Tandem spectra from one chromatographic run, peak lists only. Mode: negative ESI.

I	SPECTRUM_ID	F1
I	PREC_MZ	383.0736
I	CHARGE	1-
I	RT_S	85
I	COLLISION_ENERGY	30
| peak_mz | rel. int. |
| ----- | ----- |
| 61.9870 | 999 |
| 175.0241 | 123 |

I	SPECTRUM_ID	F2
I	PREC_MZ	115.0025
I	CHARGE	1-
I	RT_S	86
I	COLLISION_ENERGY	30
| peak_mz | rel. int. |
| ----- | ----- |
| 65.5929 | 55 |
| 71.0126 | 999 |
| 115.0029 | 59 |

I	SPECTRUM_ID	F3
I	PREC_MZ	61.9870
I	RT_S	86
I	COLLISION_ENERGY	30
| peak_mz | rel. int. |
| ----- | ----- |
| 61.9870 | 999 |

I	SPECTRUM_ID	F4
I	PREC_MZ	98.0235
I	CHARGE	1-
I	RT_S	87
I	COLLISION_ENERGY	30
| peak_mz | rel. int. |
| ----- | ----- |
| 53.5788 | 69 |
| 57.8693 | 68 |
| 60.2439 | 77 |
| 73.1945 | 72 |
| 98.0234 | 999 |

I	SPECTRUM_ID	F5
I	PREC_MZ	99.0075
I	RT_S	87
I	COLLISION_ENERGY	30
| peak_mz | rel. int. |
| ----- | ----- |
| 71.0124 | 999 |
| 99.0077 | 434 |

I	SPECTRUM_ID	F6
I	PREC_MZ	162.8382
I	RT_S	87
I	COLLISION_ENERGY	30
| peak_mz | rel. int. |
| ----- | ----- |
| 61.9870 | 68 |
| 91.0540 | 20 |
| 119.0487 | 6 |
| 162.8383 | 999 |

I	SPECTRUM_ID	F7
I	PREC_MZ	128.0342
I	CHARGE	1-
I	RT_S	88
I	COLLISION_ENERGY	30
| peak_mz | rel. int. |
| ----- | ----- |
| 82.0286 | 14 |
| 97.8531 | 16 |
| 128.0342 | 999 |

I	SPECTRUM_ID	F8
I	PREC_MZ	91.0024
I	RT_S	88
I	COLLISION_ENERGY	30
| peak_mz | rel. int. |
| ----- | ----- |
| 61.7881 | 850 |
| 87.2378 | 999 |

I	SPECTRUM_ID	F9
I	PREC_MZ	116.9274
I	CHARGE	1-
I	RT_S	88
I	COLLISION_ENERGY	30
| peak_mz | rel. int. |
| ----- | ----- |
| 59.0125 | 7 |
| 73.0283 | 54 |
| 99.9246 | 170 |
| 116.9274 | 999 |

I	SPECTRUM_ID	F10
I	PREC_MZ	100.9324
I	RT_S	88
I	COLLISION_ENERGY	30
| peak_mz | rel. int. |
| ----- | ----- |
| 59.0124 | 17 |
| 73.0283 | 53 |
| 100.9324 | 999 |

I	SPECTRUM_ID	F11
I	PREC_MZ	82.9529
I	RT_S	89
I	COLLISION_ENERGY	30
| peak_mz | rel. int. |
| ----- | ----- |
| 66.9579 | 73 |
| 82.9529 | 999 |

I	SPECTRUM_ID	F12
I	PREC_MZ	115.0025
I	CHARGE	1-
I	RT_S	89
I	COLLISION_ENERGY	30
| peak_mz | rel. int. |
| ----- | ----- |
| 57.0189 | 39 |
| 71.0125 | 999 |
| 87.0077 | 56 |
| 101.0404 | 43 |
| 115.0028 | 50 |

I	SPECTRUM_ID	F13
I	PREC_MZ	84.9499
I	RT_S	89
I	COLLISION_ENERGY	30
| peak_mz | rel. int. |
| ----- | ----- |
| 68.9550 | 65 |
| 84.9500 | 999 |

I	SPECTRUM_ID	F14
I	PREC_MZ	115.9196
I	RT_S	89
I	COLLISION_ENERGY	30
| peak_mz | rel. int. |
| ----- | ----- |
| 61.4538 | 159 |
| 115.9194 | 999 |

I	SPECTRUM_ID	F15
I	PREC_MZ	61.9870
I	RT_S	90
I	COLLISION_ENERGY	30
| peak_mz | rel. int. |
| ----- | ----- |
| 61.9870 | 999 |

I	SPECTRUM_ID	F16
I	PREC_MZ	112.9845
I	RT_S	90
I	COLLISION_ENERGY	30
| peak_mz | rel. int. |
| ----- | ----- |
| 66.7869 | 118 |
| 68.9945 | 999 |
| 72.4838 | 114 |
| 77.7764 | 103 |
| 85.0282 | 146 |

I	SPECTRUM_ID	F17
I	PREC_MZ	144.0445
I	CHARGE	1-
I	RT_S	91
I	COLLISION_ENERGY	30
| peak_mz | rel. int. |
| ----- | ----- |
| 143.8637 | 6 |
| 144.0445 | 999 |
| 144.0722 | 8 |

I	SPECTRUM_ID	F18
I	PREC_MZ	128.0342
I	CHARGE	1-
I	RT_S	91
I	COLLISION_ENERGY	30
| peak_mz | rel. int. |
| ----- | ----- |
| 59.1324 | 15 |
| 73.5866 | 17 |
| 84.3117 | 15 |
| 96.6237 | 15 |
| 115.3668 | 17 |
| 128.0342 | 999 |

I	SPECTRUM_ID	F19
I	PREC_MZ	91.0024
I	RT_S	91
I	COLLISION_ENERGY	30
| peak_mz | rel. int. |
| ----- | ----- |
| 53.0321 | 999 |
| 53.9155 | 893 |
| 54.9306 | 845 |
| 58.9166 | 758 |
| 60.0764 | 972 |
| 61.0799 | 854 |
| 67.0065 | 938 |
| 87.9048 | 931 |

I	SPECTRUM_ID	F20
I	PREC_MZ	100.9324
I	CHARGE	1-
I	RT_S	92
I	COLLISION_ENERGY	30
| peak_mz | rel. int. |
| ----- | ----- |
| 57.0333 | 49 |
| 59.0125 | 23 |
| 73.0283 | 58 |
| 100.9324 | 999 |

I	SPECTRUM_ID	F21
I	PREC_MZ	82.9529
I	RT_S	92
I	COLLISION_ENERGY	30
| peak_mz | rel. int. |
| ----- | ----- |
| 66.9579 | 76 |
| 82.9528 | 999 |

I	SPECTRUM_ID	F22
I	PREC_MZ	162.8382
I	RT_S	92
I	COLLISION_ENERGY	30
| peak_mz | rel. int. |
| ----- | ----- |
| 61.9870 | 100 |
| 75.0057 | 7 |
| 83.0709 | 7 |
| 91.0540 | 13 |
| 119.1553 | 7 |
| 162.8383 | 999 |

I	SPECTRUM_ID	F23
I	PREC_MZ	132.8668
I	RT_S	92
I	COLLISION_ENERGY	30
| peak_mz | rel. int. |
| ----- | ----- |
| 71.0126 | 21 |
| 97.0400 | 10 |
| 115.0019 | 20 |
| 132.8667 | 999 |

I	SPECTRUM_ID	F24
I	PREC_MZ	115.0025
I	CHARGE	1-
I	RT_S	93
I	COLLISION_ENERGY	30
| peak_mz | rel. int. |
| ----- | ----- |
| 71.0125 | 999 |
| 115.0025 | 83 |

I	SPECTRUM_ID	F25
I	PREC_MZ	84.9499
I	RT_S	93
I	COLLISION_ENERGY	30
| peak_mz | rel. int. |
| ----- | ----- |
| 52.9601 | 7 |
| 68.9550 | 63 |
| 84.9499 | 999 |

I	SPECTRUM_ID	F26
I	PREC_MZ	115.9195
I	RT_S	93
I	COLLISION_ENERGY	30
| peak_mz | rel. int. |
| ----- | ----- |
| 52.9260 | 213 |
| 72.0160 | 300 |
| 115.9196 | 999 |

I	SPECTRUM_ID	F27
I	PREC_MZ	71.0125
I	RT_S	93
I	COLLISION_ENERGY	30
| peak_mz | rel. int. |
| ----- | ----- |
| 53.0020 | 103 |
| 61.3308 | 14 |
| 71.0126 | 999 |

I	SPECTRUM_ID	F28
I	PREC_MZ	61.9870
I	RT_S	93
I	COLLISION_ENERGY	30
| peak_mz | rel. int. |
| ----- | ----- |
| 61.9870 | 999 |

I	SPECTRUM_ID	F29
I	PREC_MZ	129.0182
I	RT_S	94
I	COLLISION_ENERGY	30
| peak_mz | rel. int. |
| ----- | ----- |
| 53.9626 | 443 |
| 65.6768 | 484 |
| 80.6167 | 425 |
| 117.2909 | 450 |
| 129.0183 | 999 |

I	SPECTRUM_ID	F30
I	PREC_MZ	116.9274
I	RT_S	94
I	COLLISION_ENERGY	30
| peak_mz | rel. int. |
| ----- | ----- |
| 59.0126 | 24 |
| 71.0488 | 58 |
| 73.0281 | 24 |
| 99.9245 | 151 |
| 116.9274 | 999 |

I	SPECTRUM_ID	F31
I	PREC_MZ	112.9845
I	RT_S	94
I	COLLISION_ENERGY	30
| peak_mz | rel. int. |
| ----- | ----- |
| 54.7860 | 599 |
| 68.9944 | 999 |
| 69.6750 | 592 |
| 73.8912 | 590 |
| 106.4125 | 563 |

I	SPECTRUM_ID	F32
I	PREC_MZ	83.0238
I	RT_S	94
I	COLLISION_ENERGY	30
| peak_mz | rel. int. |
| ----- | ----- |
| 66.9579 | 999 |
| 83.0238 | 373 |

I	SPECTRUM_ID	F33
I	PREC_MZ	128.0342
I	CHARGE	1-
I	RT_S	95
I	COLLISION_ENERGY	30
| peak_mz | rel. int. |
| ----- | ----- |
| 50.7216 | 13 |
| 56.0181 | 14 |
| 56.2746 | 15 |
| 59.2773 | 15 |
| 64.1701 | 17 |
| 67.2486 | 15 |
| 128.0342 | 999 |

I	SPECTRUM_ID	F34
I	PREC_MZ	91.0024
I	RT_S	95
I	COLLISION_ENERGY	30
| peak_mz | rel. int. |
| ----- | ----- |
| 51.2781 | 999 |
| 64.1760 | 973 |

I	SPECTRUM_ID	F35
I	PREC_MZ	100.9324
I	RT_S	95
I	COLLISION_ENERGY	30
| peak_mz | rel. int. |
| ----- | ----- |
| 51.0153 | 15 |
| 59.0126 | 28 |
| 59.8979 | 14 |
| 73.0283 | 38 |
| 95.1310 | 17 |
| 100.9324 | 999 |

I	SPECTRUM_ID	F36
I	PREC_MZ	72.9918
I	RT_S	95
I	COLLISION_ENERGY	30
| peak_mz | rel. int. |
| ----- | ----- |
| 60.6531 | 18 |
| 72.9918 | 999 |

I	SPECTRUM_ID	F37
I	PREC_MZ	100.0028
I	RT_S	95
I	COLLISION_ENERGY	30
| peak_mz | rel. int. |
| ----- | ----- |
| 72.9918 | 999 |

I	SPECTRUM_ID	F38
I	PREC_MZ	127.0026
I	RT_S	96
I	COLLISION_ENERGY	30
| peak_mz | rel. int. |
| ----- | ----- |
| 62.8226 | 139 |
| 83.0126 | 732 |
| 91.8250 | 157 |
| 118.6418 | 127 |
| 127.0029 | 999 |

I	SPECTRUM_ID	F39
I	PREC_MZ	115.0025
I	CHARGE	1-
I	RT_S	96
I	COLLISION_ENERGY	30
| peak_mz | rel. int. |
| ----- | ----- |
| 71.0125 | 999 |
| 115.0029 | 75 |

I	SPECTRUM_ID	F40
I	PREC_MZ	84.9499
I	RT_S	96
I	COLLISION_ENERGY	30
| peak_mz | rel. int. |
| ----- | ----- |
| 52.9600 | 6 |
| 68.9549 | 67 |
| 84.9499 | 999 |

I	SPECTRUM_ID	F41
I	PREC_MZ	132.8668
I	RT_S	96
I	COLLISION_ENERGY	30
| peak_mz | rel. int. |
| ----- | ----- |
| 71.0122 | 11 |
| 71.0504 | 9 |
| 115.0025 | 19 |
| 132.8668 | 999 |

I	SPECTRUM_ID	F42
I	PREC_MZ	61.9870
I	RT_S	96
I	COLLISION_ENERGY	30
| peak_mz | rel. int. |
| ----- | ----- |
| 61.9870 | 999 |

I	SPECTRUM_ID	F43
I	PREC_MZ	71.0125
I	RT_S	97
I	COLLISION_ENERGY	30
| peak_mz | rel. int. |
| ----- | ----- |
| 53.0020 | 59 |
| 59.8953 | 15 |
| 68.9970 | 14 |
| 71.0125 | 999 |

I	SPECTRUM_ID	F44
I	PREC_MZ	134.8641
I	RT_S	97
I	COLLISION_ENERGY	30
| peak_mz | rel. int. |
| ----- | ----- |
| 51.0815 | 5 |
| 55.0011 | 6 |
| 97.8642 | 5 |
| 134.8643 | 999 |

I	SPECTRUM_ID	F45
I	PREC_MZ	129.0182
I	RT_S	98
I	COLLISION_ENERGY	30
| peak_mz | rel. int. |
| ----- | ----- |
| 57.0332 | 257 |
| 67.0175 | 440 |
| 79.9044 | 222 |
| 85.0280 | 479 |
| 97.9744 | 202 |
| 129.0181 | 999 |

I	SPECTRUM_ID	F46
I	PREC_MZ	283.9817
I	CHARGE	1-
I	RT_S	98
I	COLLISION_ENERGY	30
| peak_mz | rel. int. |
| ----- | ----- |
| 82.9529 | 999 |

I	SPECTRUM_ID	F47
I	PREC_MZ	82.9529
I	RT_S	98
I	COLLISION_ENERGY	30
| peak_mz | rel. int. |
| ----- | ----- |
| 66.9579 | 72 |
| 82.9529 | 999 |

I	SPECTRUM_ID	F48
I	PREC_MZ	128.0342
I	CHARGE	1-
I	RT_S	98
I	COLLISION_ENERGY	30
| peak_mz | rel. int. |
| ----- | ----- |
| 55.7269 | 18 |
| 91.8860 | 24 |
| 128.0342 | 999 |

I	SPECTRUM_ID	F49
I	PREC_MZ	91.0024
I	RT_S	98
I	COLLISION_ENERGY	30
| peak_mz | rel. int. |
| ----- | ----- |
| 52.3851 | 969 |
| 54.4358 | 924 |
| 70.7880 | 999 |

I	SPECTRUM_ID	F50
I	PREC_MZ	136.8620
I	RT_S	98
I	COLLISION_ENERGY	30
| peak_mz | rel. int. |
| ----- | ----- |
| 93.0335 | 57 |
| 93.0446 | 52 |
| 136.8618 | 999 |

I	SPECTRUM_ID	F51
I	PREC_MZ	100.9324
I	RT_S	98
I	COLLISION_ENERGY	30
| peak_mz | rel. int. |
| ----- | ----- |
| 59.0124 | 51 |
| 71.0126 | 34 |
| 73.0282 | 107 |
| 73.8909 | 32 |
| 100.9324 | 999 |

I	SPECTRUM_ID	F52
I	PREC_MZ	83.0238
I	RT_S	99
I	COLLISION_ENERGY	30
| peak_mz | rel. int. |
| ----- | ----- |
| 66.9579 | 999 |
| 83.0238 | 237 |

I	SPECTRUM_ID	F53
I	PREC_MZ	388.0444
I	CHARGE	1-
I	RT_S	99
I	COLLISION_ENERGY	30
| peak_mz | rel. int. |
| ----- | ----- |
| 82.9529 | 999 |

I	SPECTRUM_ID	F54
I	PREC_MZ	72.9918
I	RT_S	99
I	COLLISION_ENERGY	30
| peak_mz | rel. int. |
| ----- | ----- |
| 51.7601 | 31 |
| 57.9550 | 31 |
| 60.4699 | 34 |
| 72.9918 | 999 |

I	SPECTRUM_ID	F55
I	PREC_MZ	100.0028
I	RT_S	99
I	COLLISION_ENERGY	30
| peak_mz | rel. int. |
| ----- | ----- |
| 72.9918 | 999 |
| 83.0048 | 66 |
| 89.9456 | 70 |

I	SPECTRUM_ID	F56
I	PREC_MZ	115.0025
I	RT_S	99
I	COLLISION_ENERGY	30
| peak_mz | rel. int. |
| ----- | ----- |
| 71.0125 | 999 |
| 115.0025 | 100 |

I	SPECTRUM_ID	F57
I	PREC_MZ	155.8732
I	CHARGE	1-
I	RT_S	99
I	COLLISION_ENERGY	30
| peak_mz | rel. int. |
| ----- | ----- |
| 57.9743 | 673 |
| 89.9398 | 34 |
| 91.9379 | 37 |
| 155.8735 | 999 |

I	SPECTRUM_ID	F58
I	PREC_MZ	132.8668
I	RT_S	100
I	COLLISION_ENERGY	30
| peak_mz | rel. int. |
| ----- | ----- |
| 132.8429 | 12 |
| 132.8668 | 999 |
| 132.8915 | 5 |
| 132.8971 | 10 |

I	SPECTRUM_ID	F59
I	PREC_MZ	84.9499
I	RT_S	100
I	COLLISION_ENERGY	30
| peak_mz | rel. int. |
| ----- | ----- |
| 52.9601 | 6 |
| 68.9550 | 71 |
| 84.9499 | 999 |

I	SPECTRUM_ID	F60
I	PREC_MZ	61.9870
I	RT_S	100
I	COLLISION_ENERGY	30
| peak_mz | rel. int. |
| ----- | ----- |
| 61.9870 | 999 |

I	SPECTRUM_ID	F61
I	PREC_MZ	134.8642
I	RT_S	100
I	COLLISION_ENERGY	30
| peak_mz | rel. int. |
| ----- | ----- |
| 134.8643 | 999 |
| 134.8931 | 39 |

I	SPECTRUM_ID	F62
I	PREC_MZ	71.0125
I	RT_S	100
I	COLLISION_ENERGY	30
| peak_mz | rel. int. |
| ----- | ----- |
| 61.1030 | 24 |
| 71.0125 | 999 |

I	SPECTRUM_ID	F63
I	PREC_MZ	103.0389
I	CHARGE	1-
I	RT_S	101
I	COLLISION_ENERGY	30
| peak_mz | rel. int. |
| ----- | ----- |
| 73.0282 | 999 |
| 103.0389 | 136 |

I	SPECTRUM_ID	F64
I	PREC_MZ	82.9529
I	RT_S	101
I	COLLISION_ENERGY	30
| peak_mz | rel. int. |
| ----- | ----- |
| 66.9579 | 75 |
| 82.9529 | 999 |

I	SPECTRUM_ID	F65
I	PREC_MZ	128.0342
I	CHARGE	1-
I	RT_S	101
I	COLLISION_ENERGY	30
| peak_mz | rel. int. |
| ----- | ----- |
| 63.9823 | 16 |
| 84.0441 | 14 |
| 107.0450 | 15 |
| 128.0342 | 999 |

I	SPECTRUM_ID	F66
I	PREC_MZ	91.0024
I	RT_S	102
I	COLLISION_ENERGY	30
| peak_mz | rel. int. |
| ----- | ----- |
| 50.7687 | 999 |
| 51.4724 | 954 |
| 71.0497 | 813 |
| 71.1325 | 978 |
| 72.1563 | 866 |
| 79.0979 | 920 |

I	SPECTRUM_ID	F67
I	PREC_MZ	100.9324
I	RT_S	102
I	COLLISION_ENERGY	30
| peak_mz | rel. int. |
| ----- | ----- |
| 50.0405 | 14 |
| 59.0126 | 23 |
| 73.0281 | 61 |
| 100.9324 | 999 |

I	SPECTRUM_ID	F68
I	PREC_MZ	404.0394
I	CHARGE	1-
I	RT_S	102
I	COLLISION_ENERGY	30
| peak_mz | rel. int. |
| ----- | ----- |
| 82.9529 | 999 |
| 190.0503 | 96 |

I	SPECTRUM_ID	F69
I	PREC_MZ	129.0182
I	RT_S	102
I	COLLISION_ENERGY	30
| peak_mz | rel. int. |
| ----- | ----- |
| 67.0175 | 883 |
| 85.0284 | 999 |
| 129.0180 | 527 |

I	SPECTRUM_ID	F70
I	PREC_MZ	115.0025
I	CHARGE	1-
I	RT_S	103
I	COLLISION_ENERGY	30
| peak_mz | rel. int. |
| ----- | ----- |
| 71.0125 | 999 |
| 115.0023 | 130 |

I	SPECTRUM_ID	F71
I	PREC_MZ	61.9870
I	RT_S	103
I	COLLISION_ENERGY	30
| peak_mz | rel. int. |
| ----- | ----- |
| 61.9870 | 999 |

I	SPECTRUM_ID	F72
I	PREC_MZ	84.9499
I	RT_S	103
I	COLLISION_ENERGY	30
| peak_mz | rel. int. |
| ----- | ----- |
| 68.9550 | 74 |
| 84.9499 | 999 |

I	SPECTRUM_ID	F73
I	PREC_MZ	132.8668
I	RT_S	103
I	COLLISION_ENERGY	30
| peak_mz | rel. int. |
| ----- | ----- |
| 65.9096 | 9 |
| 71.0124 | 16 |
| 115.0021 | 15 |
| 119.1369 | 10 |
| 127.0775 | 10 |
| 132.8668 | 999 |

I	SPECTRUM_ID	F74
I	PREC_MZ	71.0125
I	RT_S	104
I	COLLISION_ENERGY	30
| peak_mz | rel. int. |
| ----- | ----- |
| 71.0125 | 999 |

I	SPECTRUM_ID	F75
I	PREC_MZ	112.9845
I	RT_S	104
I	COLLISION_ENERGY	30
| peak_mz | rel. int. |
| ----- | ----- |
| 51.2119 | 440 |
| 51.8858 | 495 |
| 68.9944 | 999 |
| 73.8977 | 521 |

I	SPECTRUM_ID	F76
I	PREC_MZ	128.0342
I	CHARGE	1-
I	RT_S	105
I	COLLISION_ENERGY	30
| peak_mz | rel. int. |
| ----- | ----- |
| 50.6623 | 17 |
| 69.1048 | 21 |
| 128.0342 | 999 |

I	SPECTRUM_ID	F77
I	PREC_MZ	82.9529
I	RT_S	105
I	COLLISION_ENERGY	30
| peak_mz | rel. int. |
| ----- | ----- |
| 66.9579 | 77 |
| 82.9529 | 999 |

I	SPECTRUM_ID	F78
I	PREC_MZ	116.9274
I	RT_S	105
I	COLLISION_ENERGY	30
| peak_mz | rel. int. |
| ----- | ----- |
| 52.0159 | 11 |
| 58.8900 | 10 |
| 65.0476 | 10 |
| 71.0004 | 11 |
| 71.1005 | 10 |
| 73.0279 | 13 |
| 99.9246 | 160 |
| 116.9274 | 999 |

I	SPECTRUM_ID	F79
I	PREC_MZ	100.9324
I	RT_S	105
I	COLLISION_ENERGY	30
| peak_mz | rel. int. |
| ----- | ----- |
| 59.0548 | 12 |
| 70.0874 | 14 |
| 73.0280 | 27 |
| 100.9324 | 999 |

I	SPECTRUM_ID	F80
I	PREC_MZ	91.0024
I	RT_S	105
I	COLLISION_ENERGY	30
| peak_mz | rel. int. |
| ----- | ----- |
| 82.0902 | 999 |

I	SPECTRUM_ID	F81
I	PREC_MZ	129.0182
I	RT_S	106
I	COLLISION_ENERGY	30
| peak_mz | rel. int. |
| ----- | ----- |
| 57.0333 | 603 |
| 67.0175 | 999 |
| 109.9841 | 504 |
| 129.0183 | 903 |

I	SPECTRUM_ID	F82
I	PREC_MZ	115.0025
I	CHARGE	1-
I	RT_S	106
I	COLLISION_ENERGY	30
| peak_mz | rel. int. |
| ----- | ----- |
| 71.0125 | 999 |
| 115.0025 | 222 |

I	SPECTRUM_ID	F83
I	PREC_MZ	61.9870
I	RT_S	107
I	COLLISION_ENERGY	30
| peak_mz | rel. int. |
| ----- | ----- |
| 61.9870 | 999 |

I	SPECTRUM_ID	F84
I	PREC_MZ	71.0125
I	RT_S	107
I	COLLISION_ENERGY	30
| peak_mz | rel. int. |
| ----- | ----- |
| 53.0020 | 30 |
| 71.0126 | 999 |

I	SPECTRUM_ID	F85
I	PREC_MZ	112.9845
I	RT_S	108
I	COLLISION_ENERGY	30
| peak_mz | rel. int. |
| ----- | ----- |
| 52.7196 | 247 |
| 54.4131 | 229 |
| 54.5080 | 244 |
| 59.4617 | 255 |
| 66.6458 | 233 |
| 68.9943 | 999 |
| 72.4648 | 260 |
| 99.6888 | 255 |

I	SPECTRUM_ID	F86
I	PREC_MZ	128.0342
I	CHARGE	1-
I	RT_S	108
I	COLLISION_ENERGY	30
| peak_mz | rel. int. |
| ----- | ----- |
| 55.8820 | 15 |
| 74.9657 | 17 |
| 105.9312 | 16 |
| 128.0342 | 999 |

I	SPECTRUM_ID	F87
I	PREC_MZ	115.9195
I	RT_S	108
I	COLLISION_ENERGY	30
| peak_mz | rel. int. |
| ----- | ----- |
| 61.9078 | 254 |
| 71.0123 | 370 |
| 72.0160 | 459 |
| 115.9197 | 999 |

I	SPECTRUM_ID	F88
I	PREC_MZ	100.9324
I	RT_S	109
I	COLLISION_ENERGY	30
| peak_mz | rel. int. |
| ----- | ----- |
| 73.0282 | 49 |
| 100.9324 | 999 |

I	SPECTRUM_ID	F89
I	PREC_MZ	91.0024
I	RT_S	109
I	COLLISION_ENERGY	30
| peak_mz | rel. int. |
| ----- | ----- |
| 66.9797 | 955 |
| 78.1430 | 999 |

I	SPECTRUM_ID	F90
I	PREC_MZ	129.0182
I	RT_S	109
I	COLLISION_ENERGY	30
| peak_mz | rel. int. |
| ----- | ----- |
| 67.0176 | 999 |
| 85.0279 | 627 |
| 129.0181 | 868 |

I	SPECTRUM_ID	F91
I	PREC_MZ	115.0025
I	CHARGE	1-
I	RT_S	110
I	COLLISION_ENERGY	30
| peak_mz | rel. int. |
| ----- | ----- |
| 55.0319 | 39 |
| 71.0125 | 999 |
| 115.0024 | 739 |

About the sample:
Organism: Arabidopsis thaliana
Instrument: Thermo Q Exactive HF hybrid Orbitrap
Run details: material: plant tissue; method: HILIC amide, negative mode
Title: Arabidopsis Nit1 knockout metabolomics
